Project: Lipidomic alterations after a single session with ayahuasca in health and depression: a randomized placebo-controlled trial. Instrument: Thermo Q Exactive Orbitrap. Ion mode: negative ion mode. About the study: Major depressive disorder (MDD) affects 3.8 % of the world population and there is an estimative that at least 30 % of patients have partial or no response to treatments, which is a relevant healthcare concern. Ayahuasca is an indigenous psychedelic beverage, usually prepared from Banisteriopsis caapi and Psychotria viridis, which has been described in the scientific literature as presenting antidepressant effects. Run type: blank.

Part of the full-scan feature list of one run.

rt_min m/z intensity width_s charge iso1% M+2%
12.78 135.0451 2.3e5 7 - - -
12.78 367.1342 2.3e5 7 - - -
12.78 341.1604 2.1e5 14 - - -
12.79 395.1475 2.5e5 6 - - -
12.79 257.2395 2.1e5 15 - - -
12.79 137.0608 2.0e5 8 - - -
12.81 279.1005 3.6e5 55 - - -
12.81 299.2227 2.8e5 39 - - -
12.81 401.2543 2.4e5 6 - - -
12.81 377.1732 2.1e5 6 - - -
12.82 311.1498 2.9e5 22 - - -
12.82 256.2001 2.7e5 6 - - -
12.82 166.0873 1.7e5 5 - - -
12.83 487.2900 1.8e5 6 - - -
12.84 449.1946 2.4e5 5 - - -
12.84 489.2702 2.1e5 14 - - -
12.85 253.0849 2.7e5 18 - - -
12.85 495.4418 2.5e5 21 - - -
12.85 351.1578 2.3e5 27 - - -
12.85 151.0399 2.1e5 6 - - -
12.85 469.1576 2.0e5 9 - - -
12.86 423.1793 4.5e5 21 - - -
12.86 427.2340 3.0e5 8 - - -
12.86 465.2257 3.0e5 19 - - -
12.86 473.2384 2.8e5 20 - - -
12.86 492.2453 2.7e5 19 - - -
12.86 382.1306 2.6e5 6 - - -
12.86 594.3131 2.3e5 4 - - -
12.86 315.2539 2.1e5 7 - - -
12.86 243.1965 2.1e5 5 - - -
12.88 519.1490 4.1e5 82 - - -
12.88 255.0877 3.1e5 21 - - -
12.88 319.1398 2.7e5 20 - - -
12.88 125.0971 2.3e5 9 - - -
12.88 320.1096 1.9e5 7 - - -
12.89 465.9869 2.0e5 10 - - -
12.89 387.2389 1.8e5 7 - - -
12.90 206.9745 3.6e5 19 - - -
12.90 395.1837 3.4e5 24 - - -
12.90 480.2451 2.5e5 9 - - -
12.90 179.9555 2.5e5 16 - - -
12.90 407.1475 2.3e5 9 - - -
12.90 165.0669 2.1e5 11 - - -
12.91 424.1796 3.1e5 27 - - -
12.91 245.1394 2.3e5 6 - - -
12.91 385.2959 2.0e5 9 - - -
12.92 341.1371 4.1e5 29 - - -
12.92 339.1578 3.5e5 47 - - -
12.92 334.9702 2.9e5 14 - - -
12.92 247.1186 2.3e5 4 - - -
12.92 381.2047 2.2e5 8 - - -
12.92 395.1476 2.0e5 13 - - -
12.92 283.2282 1.9e5 9 - - -
12.94 408.1887 3.6e5 15 - - -
12.94 127.0400 2.7e5 19 - - -
12.94 425.1590 2.6e5 5 - - -
12.94 475.2551 2.4e5 4 - - -
12.94 411.2153 2.2e5 9 - - -
12.94 125.0608 2.2e5 5 - - -
12.94 150.0018 2.0e5 13 - - -
12.94 152.9365 1.8e5 5 - - -
12.95 351.1215 4.3e5 86 - - -
12.95 437.1949 3.8e5 55 - - -
12.95 511.3305 3.4e5 46 - - -
12.95 309.1111 3.3e5 48 - - -
12.95 453.1899 2.8e5 7 - - -
12.95 415.1739 2.6e5 19 - - -
12.95 145.0869 2.1e5 6 - - -
12.95 177.9817 1.8e5 6 - - -
12.96 411.1790 3.7e5 56 - - -
12.96 355.1528 3.3e5 59 - - -
12.96 323.1266 3.2e5 39 - - -
12.96 295.1315 2.6e5 8 - - -
12.96 286.9689 2.1e5 11 - - -
12.97 367.1526 3.9e5 43 - - -
12.97 126.9050 2.6e5 33 - - -
12.97 339.1215 2.2e5 17 - - -
12.98 157.9082 3.3e5 12 - - -
12.98 420.1873 2.2e5 16 - - -
12.98 508.2396 2.1e5 4 - - -
12.98 347.2076 1.7e5 4 - - -
13.00 335.1267 4.3e5 47 - - -
13.00 108.9965 3.7e5 79 - - -
13.00 293.0799 3.3e5 23 - - -
13.00 232.9119 3.2e5 11 - - -
13.00 325.1060 2.6e5 20 - - -
13.00 287.9943 2.5e5 21 - - -
13.00 335.2359 2.5e5 9 - - -
13.00 328.1683 2.3e5 8 - - -
13.00 363.1577 2.1e5 8 - - -
13.01 337.1423 3.2e5 34 - - -
13.01 144.8697 2.8e5 13 - - -
13.01 425.3274 2.6e5 11 - - -
13.01 492.2453 2.5e5 6 - - -
13.01 337.1062 2.1e5 7 - - -
13.01 329.1522 2.1e5 8 - - -
13.01 651.2464 2.0e5 6 - - -
13.01 253.1438 2.0e5 11 - - -
13.02 173.8857 4.6e5 17 - - -
13.02 155.9111 4.0e5 13 - - -
13.02 197.9301 3.8e5 37 - - -
13.02 395.1659 2.8e5 8 - - -
13.02 516.3016 2.8e5 11 - - -
13.02 493.2574 2.1e5 9 - - -
13.02 363.1216 2.1e5 11 - - -
13.02 459.2238 2.0e5 7 - - -
13.03 349.1421 4.4e5 68 - - -
13.03 438.1980 2.6e5 14 - - -
13.03 366.2697 2.6e5 11 - - -
13.03 253.1079 2.6e5 8 - - -
13.03 377.1373 2.2e5 3 - - -
13.03 507.2369 2.2e5 8 - - -
13.03 367.1341 2.1e5 5 - - -
13.04 295.0953 3.6e5 37 - - -
13.04 151.0399 2.7e5 22 - - -
13.04 334.9704 2.6e5 11 - - -
13.04 536.2709 2.2e5 17 - - -
13.04 357.2283 2.2e5 21 - - -
13.04 387.1663 2.1e5 15 - - -
13.05 751.5683 3.0e5 15 - - -
13.05 277.9362 3.0e5 23 - - -
13.05 399.1790 2.3e5 14 - - -
13.05 192.1394 2.3e5 3 - - -
13.05 471.2598 2.2e5 11 - - -
13.05 175.0012 2.1e5 9 - - -
13.05 215.0562 1.9e5 5 - - -
13.07 389.2907 1.7e5 7 - - -
13.08 222.9520 4.5e5 32 - - -
13.08 259.0823 3.3e5 23 - - -
13.08 311.2228 2.8e5 9 - - -
13.08 407.1476 2.5e5 9 - - -
13.08 525.2474 2.1e5 7 - - -
13.08 317.1244 2.1e5 7 - - -
13.09 369.1273 4.5e5 30 - - -
13.09 593.2770 3.5e5 23 - - -
13.09 380.1570 3.5e5 33 - - -
13.09 445.2579 3.4e5 7 - - -
13.09 439.2103 3.3e5 11 - - -
13.09 486.3094 3.0e5 15 - - -
13.09 367.2615 2.9e5 13 - - -
13.09 187.0612 2.9e5 35 - - -
13.09 495.2366 2.9e5 6 - - -
13.09 561.2868 2.7e5 6 - - -
13.09 182.9499 2.7e5 32 - - -
13.09 411.1620 2.6e5 6 - - -
13.09 455.2055 2.6e5 14 - - -
13.09 592.2809 2.5e5 13 - - -
13.10 323.0211 3.6e5 18 - - -
13.10 305.1607 3.2e5 18 - - -
13.10 491.2452 2.8e5 22 - - -
13.10 203.0926 2.7e5 25 - - -
13.10 293.1160 2.1e5 6 - - -
13.10 385.2233 2.0e5 7 - - -
13.12 194.0823 3.8e5 41 - - -
13.12 742.5393 2.6e5 9 - - -
13.13 217.0134 3.1e5 8 - - -
13.14 401.1817 2.9e5 5 - - -
13.14 531.2833 2.9e5 9 - - -
13.14 449.1949 2.3e5 6 - - -
13.14 487.2903 2.2e5 12 - - -
13.14 405.2135 2.1e5 3 - - -
13.14 447.2237 2.0e5 7 - - -
13.15 305.1758 3.5e5 38 - - -
13.15 354.0136 3.5e5 28 - - -
13.16 231.1237 3.1e5 21 - - -
13.16 338.9371 3.1e5 11 - - -
13.16 199.1339 2.9e5 6 - - -
13.16 425.0533 2.7e5 12 - - -
13.16 112.0767 2.3e5 5 - - -
13.16 457.2807 2.2e5 10 - - -
13.16 347.2075 2.0e5 6 - - -
13.16 361.0422 1.9e5 4 - - -
13.17 615.3237 4.1e5 16 - - -
13.17 517.3006 3.7e5 6 - - -
13.17 399.2023 2.4e5 6 - - -
13.17 140.9721 2.1e5 6 - - -
13.18 359.9392 4.1e5 22 - - -
13.18 776.6147 4.0e5 15 - - -
13.18 361.2234 3.2e5 12 - - -
13.18 279.2327 2.8e5 3 - - -
13.18 250.9171 2.3e5 21 - - -
13.18 333.1918 2.2e5 6 - - -
13.18 229.0715 1.9e5 8 - - -
13.18 475.1744 1.8e5 9 - - -
13.18 489.1908 1.6e5 5 - - -
13.20 169.0506 3.4e5 50 - - -
13.20 419.2285 2.5e5 21 - - -
13.20 937.8969 2.4e5 9 - - -
13.20 343.1401 2.3e5 8 - - -
13.21 414.9233 4.6e5 15 - - -
13.21 390.0007 4.5e5 11 - - -
13.21 365.9561 3.6e5 11 - - -
13.21 194.9886 3.3e5 16 - - -
13.21 207.0662 3.0e5 6 - - -
13.21 684.5979 2.7e5 10 - - -
13.21 406.2883 2.7e5 12 - - -
13.21 169.0169 2.6e5 18 - - -
13.21 145.0870 2.2e5 13 - - -
13.22 431.0298 3.7e5 5 - - -
13.22 125.0431 3.3e5 20 - - -
13.22 241.0704 3.1e5 18 - - -
13.22 355.2854 2.9e5 16 - - -
13.22 269.1394 2.5e5 10 - - -
13.22 457.2445 2.5e5 25 - - -
13.22 241.0565 2.5e5 20 - - -
13.22 496.9267 2.5e5 14 - - -
13.22 547.3123 2.3e5 9 - - -
13.22 403.2701 2.3e5 7 - - -
13.22 523.9450 2.3e5 10 - - -
13.23 441.9423 4.2e5 16 - - -
13.23 307.9977 2.7e5 4 - - -
13.23 473.2384 2.6e5 13 - - -
13.23 591.3179 2.5e5 13 - - -
13.23 684.9768 2.5e5 6 - - -
13.23 287.1866 2.2e5 6 - - -
13.23 357.2282 2.2e5 5 - - -
13.24 444.9848 4.4e5 13 - - -
13.24 602.9740 3.9e5 18 - - -
13.24 364.9783 3.8e5 10 - - -
13.24 437.0266 3.4e5 5 - - -
13.24 303.0398 3.0e5 21 - - -
13.24 489.2704 2.9e5 6 - - -
13.24 334.9173 2.8e5 16 - - -
13.24 289.1657 2.4e5 6 - - -
13.24 475.2546 2.2e5 21 - - -
13.24 405.2130 2.2e5 10 - - -
13.26 209.0671 3.7e5 46 - - -
13.26 225.9945 3.6e5 16 - - -
13.26 203.0093 3.0e5 14 - - -
13.26 543.2836 2.8e5 16 - - -
13.26 375.2025 2.8e5 4 - - -
13.26 616.3259 2.7e5 6 - - -
13.26 255.0490 2.4e5 9 - - -
13.26 479.3224 2.4e5 7 - - -
13.26 519.2400 2.4e5 10 - - -
13.26 461.2392 2.3e5 14 - - -
13.26 900.5934 2.0e5 7 - - -
13.27 709.0214 3.2e5 13 - - -
13.27 376.9540 3.0e5 13 - - -
13.27 286.0031 3.0e5 18 - - -
13.27 522.9682 2.8e5 14 - - -
13.27 255.0875 2.6e5 9 - - -
13.27 205.9618 2.5e5 14 - - -
13.27 242.0281 2.4e5 9 - - -
13.27 283.1551 2.3e5 5 - - -
13.28 309.0318 4.3e5 35 - - -
13.28 224.0234 3.9e5 18 - - -
13.28 551.0322 3.0e5 11 - - -
13.28 656.9683 2.9e5 6 - - -
13.28 315.0397 2.8e5 7 - - -
13.28 197.0821 2.7e5 6 - - -
13.28 416.9204 2.5e5 8 - - -
13.28 449.0978 2.4e5 9 - - -
13.28 366.0333 1.9e5 4 - - -
13.29 301.0776 3.8e5 28 - - -
13.29 483.0014 3.5e5 15 - - -
13.29 424.9523 3.2e5 14 - - -
13.29 257.0519 2.7e5 21 - - -
13.29 127.9965 2.5e5 18 - - -
13.29 196.9516 2.3e5 8 - - -
13.29 301.2021 2.1e5 5 - - -
13.29 376.1956 2.0e5 5 - - -
13.30 388.0296 4.1e5 9 - - -
13.30 613.0020 4.0e5 11 - - -
13.30 389.0763 3.5e5 31 - - -
13.30 443.0455 2.8e5 13 - - -
13.30 560.9883 2.5e5 11 - - -
13.30 592.2806 2.1e5 3 - - -
13.30 220.9808 2.1e5 13 - - -
13.30 572.9109 1.8e5 5 - - -
13.31 678.9578 2.5e5 11 - - -
13.31 314.9279 2.4e5 12 - - -
13.31 674.9232 2.1e5 7 - - -
13.33 516.9347 3.9e5 11 - - -
13.33 199.0612 3.3e5 8 - - -
13.33 198.1135 2.6e5 12 - - -
13.33 150.0018 2.3e5 8 - - -
13.33 285.1708 2.3e5 6 - - -
13.34 208.9347 3.9e5 16 - - -
13.34 122.0611 3.3e5 11 - - -
13.34 342.9490 3.3e5 16 - - -
13.34 369.9679 2.7e5 6 - - -
13.34 523.3306 2.2e5 4 - - -
13.34 379.1542 1.8e5 8 - - -
13.35 193.9620 4.1e5 11 - - -
13.35 258.9841 4.1e5 36 - - -
13.35 819.5945 3.3e5 16 - - -
13.35 156.9808 2.8e5 9 - - -
13.35 402.9981 2.7e5 9 - - -
13.35 868.6055 2.4e5 4 - - -
13.35 260.9461 2.2e5 8 - - -
13.35 386.9829 2.1e5 8 - - -
13.35 418.9136 1.9e5 4 - - -
13.36 213.0768 3.5e5 18 - - -
13.36 352.9777 2.9e5 7 - - -
13.36 158.1266 2.8e5 13 - - -
13.36 437.0269 2.7e5 7 - - -
13.36 662.9725 2.2e5 5 - - -
13.37 178.9429 4.3e5 17 - - -
13.37 209.0043 3.9e5 18 - - -
13.37 492.9608 3.2e5 15 - - -
13.37 197.9630 3.1e5 33 - - -
13.37 129.9757 2.9e5 14 - - -
13.37 149.0092 2.7e5 5 - - -
13.37 212.1291 2.7e5 29 - - -
13.37 506.9548 2.5e5 8 - - -
13.37 550.9206 2.3e5 4 - - -
13.38 434.9478 4.5e5 12 - - -
13.38 498.9664 3.7e5 13 - - -
13.38 519.0312 3.6e5 19 - - -
13.38 416.9739 3.6e5 22 - - -
13.38 452.9395 3.4e5 6 - - -
13.38 542.9915 2.9e5 14 - - -
13.38 301.0021 2.6e5 25 - - -
13.38 418.9353 2.0e5 6 - - -
13.38 408.9067 2.0e5 6 - - -
13.38 363.2026 1.9e5 6 - - -
13.38 159.1026 1.9e5 6 - - -
13.38 412.8957 1.8e5 4 - - -
13.40 750.9093 3.7e5 11 - - -
13.40 590.9376 3.6e5 12 - - -
13.40 141.0121 3.3e5 5 - - -
13.40 401.9994 3.2e5 11 - - -
13.40 279.2329 3.1e5 4 - - -
13.40 351.0157 2.9e5 12 - - -
13.40 188.9717 2.8e5 9 - - -
13.40 255.9488 2.5e5 9 - - -
13.40 425.0532 2.2e5 7 - - -
13.41 462.9690 3.7e5 6 - - -
13.41 336.9664 3.6e5 11 - - -
13.41 740.9214 2.4e5 6 - - -
13.41 172.1424 1.8e5 9 - - -
13.42 580.9689 3.6e5 14 - - -
13.42 488.9360 2.2e5 6 - - -
13.42 464.9691 2.2e5 5 - - -
13.43 221.9993 4.2e5 20 - - -
13.43 502.9882 3.9e5 9 - - -
13.43 219.9990 3.5e5 26 - - -
13.43 738.9589 3.5e5 14 - - -
13.43 510.9179 3.0e5 10 - - -
13.43 666.9949 2.4e5 8 - - -
13.43 330.9471 1.7e5 6 - - -
13.45 610.9951 4.3e5 14 - - -
13.45 732.9452 4.2e5 12 - - -
13.45 748.9195 3.5e5 11 - - -
13.45 552.9699 3.5e5 15 - - -
13.45 259.1551 2.7e5 18 - - -
13.45 343.1760 2.1e5 18 - - -
13.46 237.9927 4.5e5 20 - - -
13.46 554.9714 4.5e5 12 - - -
13.46 617.9587 4.1e5 7 - - -
13.46 518.9655 3.8e5 9 - - -
13.46 814.9436 3.8e5 8 - - -
13.46 764.9743 2.7e5 9 - - -
13.46 623.9755 2.4e5 16 - - -
13.46 241.1806 1.5e5 6 - - -
13.47 636.9744 3.9e5 14 - - -
13.47 206.9803 2.9e5 15 - - -
13.47 353.1369 2.7e5 9 - - -
13.47 276.9313 2.4e5 9 - - -
13.47 508.9370 2.2e5 8 - - -
13.47 535.9562 2.1e5 8 - - -
13.48 751.5682 4.3e5 5 - - -
13.48 363.0073 3.7e5 7 - - -
13.48 584.9911 3.3e5 8 - - -
13.48 525.0192 2.8e5 7 - - -
13.48 467.2051 2.7e5 15 - - -
13.49 509.2528 4.2e5 8 - - -
13.49 618.9768 3.9e5 16 - - -
13.49 352.9178 3.2e5 5 - - -
13.49 860.9922 3.0e5 10 - - -
13.49 188.0050 2.7e5 14 - - -
13.49 425.0404 2.3e5 18 - - -
13.49 421.0504 2.3e5 13 - - -
13.49 508.2399 2.2e5 10 - - -
13.49 496.2401 2.2e5 10 - - -
13.49 397.1629 2.0e5 4 - - -
13.49 525.2464 2.0e5 7 - - -
13.49 224.0229 1.6e5 4 - - -
13.50 478.2289 3.3e5 6 - - -
13.50 157.0355 3.3e5 18 - - -
13.50 423.1790 3.1e5 10 - - -
13.50 536.2709 3.1e5 9 - - -
13.50 409.1633 3.0e5 15 - - -
13.50 451.2104 2.6e5 15 - - -
13.50 365.1371 2.4e5 11 - - -
13.50 429.2129 1.6e5 14 - - -
13.52 691.9734 2.7e5 11 - - -
13.52 436.1827 1.9e5 12 - - -
13.52 227.1291 1.8e5 5 - - -
13.52 339.2903 1.4e5 4 - - -
13.53 362.0156 2.8e5 15 - - -
13.53 494.2243 2.7e5 15 - - -
13.53 773.9766 2.5e5 16 - - -
13.53 469.2207 2.2e5 5 - - -
13.53 301.1657 2.1e5 12 - - -
13.53 375.1660 2.0e5 11 - - -
13.54 387.2022 4.3e5 15 - - -
13.54 202.9968 3.9e5 6 - - -
13.54 331.1763 3.9e5 14 - - -
